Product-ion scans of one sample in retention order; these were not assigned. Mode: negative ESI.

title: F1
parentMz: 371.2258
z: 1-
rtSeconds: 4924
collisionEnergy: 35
mass_to_charge: [353.2398, 335.3862, 340.2854, 341.2399, 325.0306, 217.2696, 339.1586, 367.1996, 355.1745, 296.2178]
intensity: [1.00, 0.08, 0.06, 0.06, 0.05, 0.04, 0.04, 0.04, 0.03, 0.03]

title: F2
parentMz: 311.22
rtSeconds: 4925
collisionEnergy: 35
mass_to_charge: [293.2531, 182.9571, 267.2740, 183.9046, 197.1173, 253.1754, 249.1503, 225.1489, 198.1302, 247.1446]
intensity: [1.00, 0.65, 0.18, 0.15, 0.10, 0.08, 0.08, 0.07, 0.06, 0.06]

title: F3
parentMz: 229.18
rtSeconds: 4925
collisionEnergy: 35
mass_to_charge: [211.1095, 213.0185, 183.2057, 169.0505, 167.2039, 171.1385, 134.9707, 227.0191, 140.9485, 82.9275]
intensity: [1.00, 0.37, 0.34, 0.18, 0.14, 0.10, 0.09, 0.06, 0.04, 0.04]

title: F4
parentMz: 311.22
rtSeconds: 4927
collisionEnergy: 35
mass_to_charge: [182.9977, 293.3098, 249.1909, 184.0790, 197.1769, 265.1998, 211.0572, 198.1986, 226.0488, 248.1813]
intensity: [1.00, 0.87, 0.20, 0.16, 0.10, 0.06, 0.06, 0.06, 0.05, 0.05]

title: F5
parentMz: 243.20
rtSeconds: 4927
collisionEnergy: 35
mass_to_charge: [197.2345, 225.1728, 169.1609, 199.1210, 227.1101, 225.9118, 155.1685, 181.2126, 223.2436, 202.8216]
intensity: [1.00, 0.69, 0.50, 0.19, 0.10, 0.08, 0.07, 0.05, 0.04, 0.04]

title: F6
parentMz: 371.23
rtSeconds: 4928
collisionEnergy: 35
mass_to_charge: [353.3349, 352.6949, 335.3154, 355.4184, 327.3439, 339.3127, 354.3116, 341.3398, 255.2452, 329.1455]
intensity: [1.00, 0.22, 0.08, 0.06, 0.06, 0.05, 0.04, 0.03, 0.03, 0.03]

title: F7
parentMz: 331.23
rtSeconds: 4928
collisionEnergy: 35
mass_to_charge: [312.7043, 287.2601, 285.2812, 268.1872, 295.1545, 269.1632, 315.2476, 235.2009, 272.9326, 243.0172]
intensity: [1.00, 0.43, 0.42, 0.33, 0.24, 0.23, 0.16, 0.15, 0.12, 0.10]

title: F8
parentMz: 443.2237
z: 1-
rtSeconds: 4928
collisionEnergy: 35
mass_to_charge: [425.0734, 387.4474, 353.4080, 397.0417, 406.9064, 339.0717, 381.4463, 293.0465, 426.3601, 383.1156]
intensity: [1.00, 0.81, 0.78, 0.65, 0.52, 0.36, 0.36, 0.31, 0.24, 0.24]

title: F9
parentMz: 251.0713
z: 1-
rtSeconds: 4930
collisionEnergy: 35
mass_to_charge: [233.2155, 214.9001, 209.1976, 183.1657, 207.1747, 153.0073, 223.2255, 205.1232, 190.9913, 169.0600]
intensity: [1.00, 0.88, 0.79, 0.56, 0.53, 0.37, 0.37, 0.27, 0.26, 0.23]

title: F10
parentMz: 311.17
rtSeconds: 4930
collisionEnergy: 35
mass_to_charge: [183.0473, 293.3474, 249.2289, 197.1595, 183.9516, 268.9882, 198.0589, 265.2481, 243.2028, 169.9906]
intensity: [1.00, 0.96, 0.14, 0.11, 0.08, 0.07, 0.06, 0.06, 0.05, 0.04]

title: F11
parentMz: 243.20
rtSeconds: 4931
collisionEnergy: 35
mass_to_charge: [197.1476, 169.2042, 225.1684, 225.8616, 199.1299, 155.1113, 174.8972, 207.1986, 70.8900]
intensity: [1.00, 0.55, 0.43, 0.11, 0.10, 0.08, 0.04, 0.03, 0.03]

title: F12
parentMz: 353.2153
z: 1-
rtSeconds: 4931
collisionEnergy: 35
mass_to_charge: [335.2689, 337.3153, 259.3109, 317.2612, 308.9631, 277.2811, 316.1296]
intensity: [1.00, 0.12, 0.12, 0.09, 0.05, 0.04, 0.03]

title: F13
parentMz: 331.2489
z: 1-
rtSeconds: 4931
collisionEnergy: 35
mass_to_charge: [313.2831, 315.2156]
intensity: [1.00, 0.04]

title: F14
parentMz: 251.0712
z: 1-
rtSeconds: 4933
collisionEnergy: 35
mass_to_charge: [233.1095, 206.9576, 215.1753, 223.1389, 207.8517, 112.8772, 179.0135, 161.0439, 234.2895, 183.1660]
intensity: [1.00, 0.72, 0.58, 0.43, 0.35, 0.30, 0.19, 0.19, 0.16, 0.12]

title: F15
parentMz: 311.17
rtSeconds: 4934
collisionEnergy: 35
mass_to_charge: [293.2551, 182.9600, 239.1112, 183.9845, 195.2400, 197.9764, 212.1187, 243.2351, 226.7441, 169.9709]
intensity: [1.00, 0.95, 0.12, 0.10, 0.09, 0.07, 0.06, 0.05, 0.05, 0.04]

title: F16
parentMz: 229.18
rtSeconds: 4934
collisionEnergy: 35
mass_to_charge: [211.0732, 183.1431, 169.0130, 185.1900, 123.0185, 212.9286, 72.9722, 209.1843, 151.1946, 184.0679]
intensity: [1.00, 0.37, 0.30, 0.26, 0.16, 0.15, 0.14, 0.09, 0.07, 0.05]

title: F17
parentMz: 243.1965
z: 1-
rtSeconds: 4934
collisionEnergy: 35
mass_to_charge: [197.2297, 225.1080, 169.1155, 199.1142, 155.0144, 226.9894, 211.0680, 207.0113, 215.0469]
intensity: [1.00, 0.63, 0.63, 0.20, 0.14, 0.11, 0.05, 0.04, 0.04]

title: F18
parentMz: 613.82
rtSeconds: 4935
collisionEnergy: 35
mass_to_charge: [567.4514, 516.9636, 596.2075, 595.0756, 578.2357, 590.8948, 577.4802, 569.0110, 553.5231, 449.5240]
intensity: [1.00, 0.88, 0.82, 0.63, 0.55, 0.40, 0.38, 0.37, 0.30, 0.28]

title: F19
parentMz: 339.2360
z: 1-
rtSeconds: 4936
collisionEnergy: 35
mass_to_charge: [321.2542, 183.0120, 323.3010, 295.1071]
intensity: [1.00, 0.22, 0.12, 0.08]

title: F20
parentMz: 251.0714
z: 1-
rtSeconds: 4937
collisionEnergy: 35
mass_to_charge: [209.1566, 214.8028, 233.2641, 207.1623, 181.2073, 221.1809, 223.0615, 195.1523, 167.1330, 222.2392]
intensity: [1.00, 0.67, 0.64, 0.39, 0.27, 0.24, 0.23, 0.18, 0.18, 0.16]

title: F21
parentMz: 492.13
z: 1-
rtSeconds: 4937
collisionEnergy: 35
mass_to_charge: [456.3086, 454.2520, 474.2641, 446.4624, 457.4842, 445.4899, 475.2831]
intensity: [1.00, 0.58, 0.06, 0.05, 0.05, 0.04, 0.03]

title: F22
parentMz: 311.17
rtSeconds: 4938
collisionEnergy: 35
mass_to_charge: [182.9551, 293.2535, 267.2862, 183.9499, 249.2565, 239.0226, 195.1446, 225.0033, 198.0898, 170.0931]
intensity: [1.00, 0.92, 0.44, 0.16, 0.14, 0.13, 0.09, 0.06, 0.06, 0.05]

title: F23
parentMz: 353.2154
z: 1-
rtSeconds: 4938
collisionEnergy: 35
mass_to_charge: [335.2409, 337.2687, 259.2495, 309.3303, 291.3188, 267.1957]
intensity: [1.00, 0.22, 0.11, 0.07, 0.06, 0.03]

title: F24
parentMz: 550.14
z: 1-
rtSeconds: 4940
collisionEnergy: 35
mass_to_charge: [454.3726, 514.1088, 219.9038, 531.4450, 460.0831, 532.5217, 201.8740, 504.4894, 481.7461, 166.8955]
intensity: [1.00, 0.53, 0.41, 0.16, 0.12, 0.10, 0.09, 0.07, 0.05, 0.05]

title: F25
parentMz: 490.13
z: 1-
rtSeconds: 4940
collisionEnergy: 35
mass_to_charge: [454.2065, 455.1839, 481.0430, 444.2861, 475.4006, 471.2205, 410.7281, 452.2810]
intensity: [1.00, 0.07, 0.06, 0.06, 0.04, 0.03, 0.03, 0.03]

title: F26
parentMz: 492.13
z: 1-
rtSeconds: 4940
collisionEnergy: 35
mass_to_charge: [456.2985, 454.1792, 455.3749, 447.9613, 457.3640, 474.2699, 445.2403, 477.0537, 420.2836, 453.3479]
intensity: [1.00, 0.33, 0.25, 0.07, 0.06, 0.06, 0.05, 0.05, 0.05, 0.04]

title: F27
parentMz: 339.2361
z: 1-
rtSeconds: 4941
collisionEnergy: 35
mass_to_charge: [321.2620, 182.9663, 323.3373, 295.1000, 184.1215]
intensity: [1.00, 0.26, 0.19, 0.09, 0.03]

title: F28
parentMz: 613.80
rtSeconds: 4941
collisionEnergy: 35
mass_to_charge: [595.2465, 572.8453, 578.1909, 596.4151, 548.9077, 567.1744, 391.1278, 283.8659, 590.1006, 579.2245]
intensity: [1.00, 0.88, 0.65, 0.57, 0.54, 0.38, 0.28, 0.27, 0.25, 0.21]

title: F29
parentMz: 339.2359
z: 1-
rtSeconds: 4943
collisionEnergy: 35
mass_to_charge: [321.3086, 182.8900, 323.3741, 295.2673, 293.3470]
intensity: [1.00, 0.25, 0.18, 0.03, 0.03]

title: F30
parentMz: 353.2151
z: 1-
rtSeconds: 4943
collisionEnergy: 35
mass_to_charge: [335.2571, 337.2846, 259.2336, 336.1375, 317.1871, 241.1619]
intensity: [1.00, 0.14, 0.07, 0.06, 0.04, 0.03]

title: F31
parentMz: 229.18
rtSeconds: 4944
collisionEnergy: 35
mass_to_charge: [211.2051, 167.1530, 184.9949, 130.1683, 141.0385, 201.2437, 192.7674, 169.1938, 157.1418, 213.7705]
intensity: [1.00, 0.35, 0.15, 0.13, 0.11, 0.10, 0.09, 0.09, 0.08, 0.07]

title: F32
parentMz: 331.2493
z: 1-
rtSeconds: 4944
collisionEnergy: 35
mass_to_charge: [313.3503, 295.1725]
intensity: [1.00, 0.03]

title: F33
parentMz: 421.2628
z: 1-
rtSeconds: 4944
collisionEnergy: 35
mass_to_charge: [341.2325, 403.3427, 342.2255, 345.1042, 374.9673, 385.1455, 405.0530, 383.0695, 377.0600, 402.6566]
intensity: [1.00, 0.34, 0.10, 0.09, 0.08, 0.07, 0.07, 0.07, 0.06, 0.06]

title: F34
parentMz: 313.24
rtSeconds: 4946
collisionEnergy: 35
mass_to_charge: [295.3142, 269.1501, 185.0722, 297.1544, 197.2067, 267.2165, 183.1493, 199.1698, 229.2142, 294.2592]
intensity: [1.00, 0.32, 0.16, 0.11, 0.11, 0.10, 0.10, 0.07, 0.05, 0.04]

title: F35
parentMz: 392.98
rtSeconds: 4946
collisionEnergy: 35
mass_to_charge: [243.1245, 324.2376, 374.9882, 289.9328, 374.2602, 347.1503, 333.9286, 304.9091, 307.1709, 243.7679]
intensity: [1.00, 0.35, 0.20, 0.16, 0.13, 0.11, 0.10, 0.08, 0.08, 0.07]

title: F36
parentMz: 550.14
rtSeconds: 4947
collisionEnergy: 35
mass_to_charge: [454.2263, 514.3273, 504.9907, 503.7996, 217.8543, 469.4353, 513.3395, 434.0541, 495.6915, 485.3106]
intensity: [1.00, 0.49, 0.21, 0.19, 0.19, 0.19, 0.19, 0.13, 0.13, 0.12]

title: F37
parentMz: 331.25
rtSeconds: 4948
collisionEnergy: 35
mass_to_charge: [313.2556, 315.2353]
intensity: [1.00, 0.07]

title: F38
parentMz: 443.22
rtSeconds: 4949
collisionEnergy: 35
mass_to_charge: [353.3585, 397.2808, 424.3239, 387.4488, 425.1674, 407.4868, 363.3808, 278.9016, 339.2303, 259.1524]
intensity: [1.00, 0.80, 0.52, 0.45, 0.34, 0.32, 0.32, 0.31, 0.30, 0.18]

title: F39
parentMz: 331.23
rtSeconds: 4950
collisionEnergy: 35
mass_to_charge: [313.3495]
intensity: [1.00]

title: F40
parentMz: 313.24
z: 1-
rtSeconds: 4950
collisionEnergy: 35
mass_to_charge: [295.2864, 267.1760, 297.1292, 183.1541, 253.2858, 277.2852, 186.0403, 285.0656, 263.1907, 183.9956]
intensity: [1.00, 0.17, 0.15, 0.12, 0.12, 0.09, 0.08, 0.05, 0.04, 0.04]

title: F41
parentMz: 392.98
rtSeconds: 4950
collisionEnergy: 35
mass_to_charge: [243.0469, 343.1413, 375.3698, 349.0467, 336.4082, 324.1593, 194.2224, 347.1324, 192.9834, 354.6605]
intensity: [1.00, 0.11, 0.11, 0.07, 0.06, 0.05, 0.04, 0.04, 0.04, 0.04]

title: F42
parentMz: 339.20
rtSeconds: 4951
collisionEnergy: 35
mass_to_charge: [321.2661, 182.9762, 323.1864, 184.0612, 295.2010]
intensity: [1.00, 0.20, 0.11, 0.03, 0.03]

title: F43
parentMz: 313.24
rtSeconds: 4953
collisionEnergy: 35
mass_to_charge: [295.2649, 251.2869, 269.2982, 277.1528, 267.2459, 297.2098, 253.3088, 183.1925, 184.9903, 241.2008]
intensity: [1.00, 0.60, 0.49, 0.23, 0.22, 0.18, 0.13, 0.13, 0.12, 0.10]

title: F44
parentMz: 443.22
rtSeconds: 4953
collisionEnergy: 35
mass_to_charge: [387.4589, 353.3229, 425.3713, 312.9180, 383.4444, 399.3596, 230.0450, 239.2428, 295.3630, 375.1667]
intensity: [1.00, 0.51, 0.45, 0.35, 0.27, 0.26, 0.25, 0.19, 0.18, 0.18]

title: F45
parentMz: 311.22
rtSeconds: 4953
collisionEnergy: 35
mass_to_charge: [293.3395, 182.9687, 267.2646, 197.1099, 183.9716, 249.2800, 247.1575, 239.1459, 225.9885, 185.0653]
intensity: [1.00, 0.91, 0.37, 0.13, 0.13, 0.11, 0.06, 0.05, 0.04, 0.04]

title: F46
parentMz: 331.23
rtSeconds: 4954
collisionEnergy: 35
mass_to_charge: [313.2957]
intensity: [1.00]

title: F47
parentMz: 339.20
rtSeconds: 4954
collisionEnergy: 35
mass_to_charge: [321.2341, 183.0321, 323.3375, 295.2174, 184.1029]
intensity: [1.00, 0.23, 0.19, 0.05, 0.03]

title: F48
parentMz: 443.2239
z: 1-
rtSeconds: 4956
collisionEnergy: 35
mass_to_charge: [387.3905, 425.3679, 363.1995, 407.3658, 397.0347, 389.4598, 163.1648, 386.4635, 175.2248, 358.9109]
intensity: [1.00, 0.76, 0.53, 0.36, 0.36, 0.31, 0.29, 0.27, 0.25, 0.21]

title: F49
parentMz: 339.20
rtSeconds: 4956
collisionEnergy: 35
mass_to_charge: [321.2149, 182.9670, 323.1772, 273.2875]
intensity: [1.00, 0.19, 0.19, 0.04]

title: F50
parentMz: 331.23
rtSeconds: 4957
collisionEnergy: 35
mass_to_charge: [313.2832]
intensity: [1.00]

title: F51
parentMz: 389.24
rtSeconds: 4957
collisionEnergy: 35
mass_to_charge: [371.3752, 353.2127, 190.9296, 345.3724, 343.4272, 373.3962, 372.7427, 199.1988, 173.0524, 163.0169]
intensity: [1.00, 0.17, 0.15, 0.14, 0.14, 0.13, 0.10, 0.07, 0.06, 0.06]

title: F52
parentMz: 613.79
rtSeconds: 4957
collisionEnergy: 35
mass_to_charge: [567.1820, 568.1739, 516.4207, 595.5105, 383.0585, 529.3778, 542.3994, 438.1201, 581.3936, 576.7943]
intensity: [1.00, 0.80, 0.52, 0.48, 0.44, 0.42, 0.41, 0.39, 0.39, 0.38]

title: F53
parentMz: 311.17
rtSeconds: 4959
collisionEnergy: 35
mass_to_charge: [182.9642, 293.2599, 267.2665, 249.2833, 196.9920, 183.9824, 247.2927, 224.9371, 275.1048, 295.2653]
intensity: [1.00, 0.98, 0.29, 0.16, 0.13, 0.08, 0.06, 0.05, 0.05, 0.05]

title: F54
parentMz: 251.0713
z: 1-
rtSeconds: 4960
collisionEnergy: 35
mass_to_charge: [215.0668, 209.2465, 207.0307, 195.2000, 223.0634, 189.0414, 208.0770, 126.8804, 234.8575, 163.0382]
intensity: [1.00, 0.84, 0.44, 0.42, 0.23, 0.23, 0.22, 0.22, 0.19, 0.19]

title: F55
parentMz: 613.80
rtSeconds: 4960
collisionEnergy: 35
mass_to_charge: [596.3295, 567.0772, 568.1636, 557.2856, 595.1785, 517.3282, 538.4456, 495.3029, 577.4061, 540.3058]
intensity: [1.00, 0.68, 0.66, 0.40, 0.29, 0.25, 0.24, 0.24, 0.23, 0.20]

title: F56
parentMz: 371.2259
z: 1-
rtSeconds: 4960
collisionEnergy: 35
mass_to_charge: [353.2139, 355.2752, 327.1768, 343.2335, 325.3029, 335.0939, 295.2845, 253.0694, 311.2465]
intensity: [1.00, 0.10, 0.09, 0.06, 0.06, 0.06, 0.05, 0.05, 0.03]

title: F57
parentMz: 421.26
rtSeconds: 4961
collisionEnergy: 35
mass_to_charge: [341.2987, 403.2134, 377.2341, 325.2946, 385.3009]
intensity: [1.00, 0.31, 0.11, 0.06, 0.05]

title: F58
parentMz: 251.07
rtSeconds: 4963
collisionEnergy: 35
mass_to_charge: [233.0748, 223.0701, 206.9680, 214.9955, 208.2245, 236.2766, 163.0420, 161.1676, 183.2278, 179.1675]
intensity: [1.00, 0.74, 0.65, 0.26, 0.25, 0.19, 0.14, 0.14, 0.13, 0.12]

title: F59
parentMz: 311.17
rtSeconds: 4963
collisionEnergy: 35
mass_to_charge: [293.2271, 183.0452, 267.2468, 184.1028, 249.2637, 197.0016, 239.1452, 198.1710, 225.0795, 254.2853]
intensity: [1.00, 0.93, 0.25, 0.24, 0.15, 0.10, 0.08, 0.05, 0.05, 0.04]

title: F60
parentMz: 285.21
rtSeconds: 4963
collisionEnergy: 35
mass_to_charge: [267.1213, 223.2247, 241.2374, 268.1032, 239.0248, 269.2295]
intensity: [1.00, 0.25, 0.16, 0.13, 0.07, 0.06]

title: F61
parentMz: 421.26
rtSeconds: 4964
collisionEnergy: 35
mass_to_charge: [341.1870, 403.4148, 357.4207, 339.2245, 342.1566, 325.3145, 402.6800, 386.1217, 375.0209, 363.3612]
intensity: [1.00, 0.56, 0.24, 0.20, 0.16, 0.11, 0.09, 0.08, 0.04, 0.04]

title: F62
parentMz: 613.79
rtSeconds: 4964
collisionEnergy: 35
mass_to_charge: [567.3144, 577.5094, 379.4108, 596.0594, 353.1290, 576.3046, 549.5308, 537.0840, 558.1313, 495.5756]
intensity: [1.00, 0.74, 0.58, 0.46, 0.46, 0.40, 0.39, 0.38, 0.38, 0.31]

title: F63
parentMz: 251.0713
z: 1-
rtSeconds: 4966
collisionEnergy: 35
mass_to_charge: [206.9394, 233.2384, 214.9790, 209.1538, 188.9726, 183.1714, 215.9134, 160.8710, 184.8396, 205.0796]
intensity: [1.00, 0.69, 0.50, 0.34, 0.22, 0.20, 0.20, 0.20, 0.15, 0.11]

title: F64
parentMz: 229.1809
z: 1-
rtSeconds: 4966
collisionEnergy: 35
mass_to_charge: [211.0084, 183.1786, 185.1018, 199.0410, 169.2121, 209.0998, 70.9627, 96.9021]
intensity: [1.00, 0.63, 0.18, 0.17, 0.08, 0.07, 0.05, 0.05]

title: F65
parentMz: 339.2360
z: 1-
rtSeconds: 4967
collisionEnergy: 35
mass_to_charge: [321.3468, 183.0374, 323.3479, 184.1287, 197.0203, 295.2599, 169.8869, 275.2278]
intensity: [1.00, 0.25, 0.20, 0.05, 0.04, 0.04, 0.04, 0.04]

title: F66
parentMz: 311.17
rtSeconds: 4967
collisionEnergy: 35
mass_to_charge: [293.3331, 182.9637, 267.3076, 249.2745, 183.9377, 198.0870, 239.3028, 169.9708, 197.0336, 247.2738]
intensity: [1.00, 0.95, 0.38, 0.20, 0.16, 0.14, 0.11, 0.08, 0.08, 0.08]

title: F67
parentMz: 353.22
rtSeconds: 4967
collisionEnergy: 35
mass_to_charge: [335.2593, 337.3514, 259.3014, 309.1842, 317.3265, 279.2917, 315.9701]
intensity: [1.00, 0.21, 0.18, 0.10, 0.04, 0.03, 0.03]

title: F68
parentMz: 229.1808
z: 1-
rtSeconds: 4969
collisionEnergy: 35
mass_to_charge: [211.1230, 183.1654, 185.0471, 213.1828, 167.0204, 193.1198, 169.0630, 186.9723, 141.0764, 212.0171]
intensity: [1.00, 0.66, 0.43, 0.20, 0.16, 0.13, 0.10, 0.04, 0.04, 0.03]

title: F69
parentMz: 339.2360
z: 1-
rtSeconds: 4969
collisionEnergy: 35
mass_to_charge: [321.2734, 183.0054, 323.3581, 295.1608]
intensity: [1.00, 0.25, 0.17, 0.03]

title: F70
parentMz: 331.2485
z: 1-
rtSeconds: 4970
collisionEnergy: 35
mass_to_charge: [313.3560]
intensity: [1.00]

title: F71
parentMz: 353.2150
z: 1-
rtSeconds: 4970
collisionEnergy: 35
mass_to_charge: [335.2553, 259.1453, 337.2628, 309.0945, 307.0417, 223.1237, 336.2594, 269.1479]
intensity: [1.00, 0.21, 0.13, 0.07, 0.05, 0.03, 0.03, 0.03]

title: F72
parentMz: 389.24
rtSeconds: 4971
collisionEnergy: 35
mass_to_charge: [371.3235, 345.0844, 353.2437, 372.2613, 191.1830, 343.2632, 185.2240, 158.8754, 219.0912, 173.0705]
intensity: [1.00, 0.25, 0.24, 0.22, 0.19, 0.15, 0.13, 0.09, 0.09, 0.09]

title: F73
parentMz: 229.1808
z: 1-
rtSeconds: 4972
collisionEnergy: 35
mass_to_charge: [211.1387, 183.1777, 185.0712, 212.9952, 201.2118, 171.1176, 169.0123, 167.1600, 213.9552, 192.9729]
intensity: [1.00, 0.69, 0.21, 0.17, 0.17, 0.14, 0.09, 0.07, 0.07, 0.06]

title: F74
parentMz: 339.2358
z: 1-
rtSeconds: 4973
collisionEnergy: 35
mass_to_charge: [321.2593, 183.0334, 323.3622, 295.1887, 183.9896, 311.2697]
intensity: [1.00, 0.28, 0.13, 0.10, 0.04, 0.03]

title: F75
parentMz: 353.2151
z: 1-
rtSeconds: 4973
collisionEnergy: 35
mass_to_charge: [335.2459, 337.3578, 259.1375, 309.1502, 281.3216, 315.9956, 317.2695]
intensity: [1.00, 0.21, 0.09, 0.05, 0.04, 0.04, 0.04]

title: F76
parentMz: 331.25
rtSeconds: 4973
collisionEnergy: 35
mass_to_charge: [313.3560]
intensity: [1.00]

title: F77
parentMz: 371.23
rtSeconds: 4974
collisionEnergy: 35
mass_to_charge: [353.3347, 291.3638, 327.2912, 335.1278, 297.1882, 277.1633, 258.9661]
intensity: [1.00, 0.16, 0.09, 0.09, 0.06, 0.05, 0.05]

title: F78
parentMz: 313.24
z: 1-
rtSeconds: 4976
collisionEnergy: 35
mass_to_charge: [295.1763, 269.2917, 267.2654, 297.2375, 229.1741, 197.2410, 183.0904, 277.0107, 296.3356, 293.2738]
intensity: [1.00, 0.46, 0.18, 0.18, 0.14, 0.11, 0.08, 0.07, 0.07, 0.07]

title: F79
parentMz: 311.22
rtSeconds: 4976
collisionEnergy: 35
mass_to_charge: [293.3022, 183.0214, 249.3026, 184.0789, 197.0151, 225.7702, 247.2351, 283.3416, 269.3289, 253.2726]
intensity: [1.00, 0.81, 0.22, 0.20, 0.09, 0.07, 0.06, 0.05, 0.05, 0.05]

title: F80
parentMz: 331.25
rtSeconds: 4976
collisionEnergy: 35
mass_to_charge: [313.3158]
intensity: [1.00]

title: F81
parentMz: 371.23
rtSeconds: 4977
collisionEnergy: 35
mass_to_charge: [353.3094, 291.1604, 327.2627, 325.3503, 355.2246, 335.3379, 227.0681, 271.1752, 309.3860, 311.2552]
intensity: [1.00, 0.09, 0.07, 0.06, 0.05, 0.04, 0.04, 0.03, 0.03, 0.03]

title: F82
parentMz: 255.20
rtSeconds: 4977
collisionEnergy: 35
mass_to_charge: [237.1288, 211.1627, 195.2012, 183.0886, 167.1355, 238.0018, 209.1733, 197.0047, 152.9809, 225.1580]
intensity: [1.00, 0.94, 0.31, 0.14, 0.12, 0.09, 0.09, 0.07, 0.06, 0.06]

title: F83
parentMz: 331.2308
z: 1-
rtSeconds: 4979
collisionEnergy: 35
mass_to_charge: [313.3602]
intensity: [1.00]

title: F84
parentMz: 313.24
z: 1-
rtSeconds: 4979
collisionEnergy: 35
mass_to_charge: [295.2443, 269.2477, 251.2320, 297.2766, 267.3239, 199.2399, 197.1518, 253.2123, 185.0427, 249.2419]
intensity: [1.00, 0.46, 0.28, 0.20, 0.19, 0.17, 0.15, 0.13, 0.07, 0.06]

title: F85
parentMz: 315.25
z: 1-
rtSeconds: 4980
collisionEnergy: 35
mass_to_charge: [297.2657, 279.1635, 253.2799, 295.2501, 271.2131, 171.1768, 269.1505, 298.3508]
intensity: [1.00, 0.09, 0.09, 0.06, 0.06, 0.05, 0.04, 0.03]

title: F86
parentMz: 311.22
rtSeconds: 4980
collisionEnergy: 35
mass_to_charge: [293.2692, 183.0551, 267.2841, 184.0887, 197.1024, 253.2711, 198.1106, 237.0845]
intensity: [1.00, 0.81, 0.14, 0.08, 0.06, 0.06, 0.04, 0.04]

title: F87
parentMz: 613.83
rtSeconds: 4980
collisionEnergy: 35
mass_to_charge: [567.3070, 596.0360, 568.0881, 475.2725, 577.6427, 569.9398, 467.4414, 485.1299, 551.6456, 560.0290]
intensity: [1.00, 0.66, 0.50, 0.24, 0.24, 0.23, 0.22, 0.20, 0.20, 0.18]

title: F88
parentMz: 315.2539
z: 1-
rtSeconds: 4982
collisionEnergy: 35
mass_to_charge: [297.3669, 279.3329, 271.2916, 171.2094, 251.9689, 293.3276, 296.2427]
intensity: [1.00, 0.17, 0.07, 0.05, 0.05, 0.04, 0.03]

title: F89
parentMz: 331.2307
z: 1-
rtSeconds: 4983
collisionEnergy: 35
mass_to_charge: [313.2903]
intensity: [1.00]

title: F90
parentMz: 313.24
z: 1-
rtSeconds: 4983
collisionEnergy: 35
mass_to_charge: [295.2667, 269.1790, 267.2745, 294.2415, 185.0770, 297.2166, 277.2974, 270.0716, 229.2167, 183.1519]
intensity: [1.00, 0.59, 0.19, 0.13, 0.12, 0.09, 0.08, 0.08, 0.07, 0.06]

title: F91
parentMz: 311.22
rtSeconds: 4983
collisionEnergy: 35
mass_to_charge: [293.2788, 182.9705, 183.9305, 267.1996, 249.3135, 247.1362, 196.8945, 239.1293, 283.1721]
intensity: [1.00, 0.68, 0.21, 0.19, 0.13, 0.11, 0.09, 0.05, 0.05]

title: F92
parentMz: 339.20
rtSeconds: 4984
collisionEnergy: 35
mass_to_charge: [321.3401, 183.0452, 323.2626, 184.1338, 295.2456]
intensity: [1.00, 0.24, 0.23, 0.06, 0.05]

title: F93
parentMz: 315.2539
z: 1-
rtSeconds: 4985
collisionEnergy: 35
mass_to_charge: [297.2557, 279.3474, 171.0641, 295.3060]
intensity: [1.00, 0.09, 0.07, 0.04]

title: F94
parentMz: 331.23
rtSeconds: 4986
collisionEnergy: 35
mass_to_charge: [313.2967]
intensity: [1.00]

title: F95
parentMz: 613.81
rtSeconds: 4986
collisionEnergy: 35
mass_to_charge: [578.0878, 595.3475, 596.3388, 568.3328, 330.2317, 452.2977, 529.4646, 460.4127, 605.3261, 479.1230]
intensity: [1.00, 0.94, 0.87, 0.78, 0.37, 0.36, 0.34, 0.34, 0.34, 0.27]

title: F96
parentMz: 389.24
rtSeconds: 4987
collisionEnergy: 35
mass_to_charge: [371.3835, 185.1785, 370.6852, 145.0760, 372.3783, 353.3327, 345.2540, 295.2272, 173.0022, 321.0655]
intensity: [1.00, 0.15, 0.15, 0.15, 0.14, 0.13, 0.13, 0.11, 0.11, 0.10]

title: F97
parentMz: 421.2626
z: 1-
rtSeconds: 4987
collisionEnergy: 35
mass_to_charge: [403.4305, 341.1731, 357.4397, 353.0291, 342.4131, 327.1663, 265.2295, 375.3245, 339.3987, 386.2876]
intensity: [1.00, 0.27, 0.17, 0.12, 0.12, 0.11, 0.10, 0.10, 0.09, 0.09]

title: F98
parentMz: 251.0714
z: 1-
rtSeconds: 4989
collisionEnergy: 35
mass_to_charge: [233.0846, 209.2411, 214.9394, 207.1864, 223.1471, 183.1315, 205.2309, 167.1922, 180.9668, 164.9409]
intensity: [1.00, 0.74, 0.73, 0.55, 0.54, 0.40, 0.27, 0.21, 0.20, 0.20]

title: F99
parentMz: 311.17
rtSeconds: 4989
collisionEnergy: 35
mass_to_charge: [293.2430, 182.9705, 267.2757, 197.0760, 249.2071, 184.0419, 239.2160, 211.1586, 198.1446, 265.2659]
intensity: [1.00, 0.85, 0.34, 0.25, 0.21, 0.13, 0.10, 0.07, 0.07, 0.06]

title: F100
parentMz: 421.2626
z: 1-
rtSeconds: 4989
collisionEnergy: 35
mass_to_charge: [403.3050, 357.3439, 341.3081, 374.9883, 386.1974, 385.3485, 404.1300, 383.2762, 395.0933, 367.4060]
intensity: [1.00, 0.69, 0.34, 0.23, 0.12, 0.12, 0.11, 0.10, 0.10, 0.08]

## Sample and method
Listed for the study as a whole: food metagenome, blank sample
Acquired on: LTQ-FT (Thermo Fisher Scientific)
Sample: food: Yogurt; organism: food metagenome
Study: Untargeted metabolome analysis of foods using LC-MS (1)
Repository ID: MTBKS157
